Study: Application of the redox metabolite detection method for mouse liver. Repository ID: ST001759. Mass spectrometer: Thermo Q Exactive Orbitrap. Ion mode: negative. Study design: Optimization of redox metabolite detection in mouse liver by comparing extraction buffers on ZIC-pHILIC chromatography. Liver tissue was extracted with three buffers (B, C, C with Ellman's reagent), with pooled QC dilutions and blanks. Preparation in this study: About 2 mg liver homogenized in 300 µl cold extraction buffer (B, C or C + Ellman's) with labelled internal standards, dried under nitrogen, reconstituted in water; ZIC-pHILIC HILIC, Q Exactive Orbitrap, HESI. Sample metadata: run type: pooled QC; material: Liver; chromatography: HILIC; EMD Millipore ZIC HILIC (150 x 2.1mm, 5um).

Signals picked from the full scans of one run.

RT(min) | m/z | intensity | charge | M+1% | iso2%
3.01 | 148.994 | 1.6e6 | 1 | 8 | 5
3.01 | 157.014 | 8.7e5 | 1 | 7 | -
3.01 | 120.999 | 5.1e5 | - | - | -
3.04 | 94.981 | 2.7e6 | - | - | -
3.04 | 115.076 | 4.5e5 | - | - | -
3.06 | 121.029 | 4.0e5 | - | - | -
3.12 | 100.986 | 2.3e5 | - | - | -
3.14 | 121.041 | 5.9e5 | - | - | -
3.24 | 410.960 | 3.0e5 | 1 | 15 | -
3.24 | 414.097 | 2.6e5 | 1 | 19 | 32
3.24 | 166.054 | 2.4e5 | - | - | -
3.27 | 144.067 | 4.6e5 | - | - | -
3.27 | 187.025 | 2.2e5 | - | - | -
3.29 | 152.989 | 1.0e6 | - | - | -
3.29 | 91.022 | 1.0e6 | - | - | -
3.34 | 222.982 | 4.9e5 | - | - | -
3.37 | 110.991 | 4.1e5 | - | - | -
3.37 | 134.047 | 3.2e5 | - | - | -
3.42 | 183.066 | 3.9e5 | - | - | -
3.42 | 126.968 | 3.2e5 | - | - | -
3.42 | 76.970 | 2.5e5 | - | - | -
3.44 | 184.961 | 2.1e6 | 1 | 7 | 9
3.44 | 154.963 | 7.5e5 | - | - | -
3.44 | 228.951 | 4.3e5 | 1 | 7 | -
3.44 | 338.958 | 2.4e5 | 1 | 14 | 14
3.44 | 87.045 | 2.3e5 | - | - | -
3.46 | 426.937 | 9.6e6 | 1 | 17 | 12
3.46 | 292.965 | 3.7e5 | - | - | -
3.49 | 153.992 | 2.6e5 | - | - | -
3.64 | 185.009 | 1.5e6 | - | - | -
3.64 | 394.944 | 9.0e5 | - | - | -
3.64 | 257.970 | 7.1e5 | - | - | -
3.64 | 395.007 | 1.8e5 | - | - | -
3.69 | 814.921 | 2.8e5 | - | - | -
3.69 | 101.061 | 2.4e5 | - | - | -
3.71 | 110.991 | 4.4e6 | - | - | -
3.71 | 139.989 | 2.5e6 | - | - | -
3.71 | 153.993 | 1.4e6 | - | - | -
3.71 | 394.923 | 3.5e5 | - | - | -
3.71 | 123.986 | 2.4e5 | - | - | -
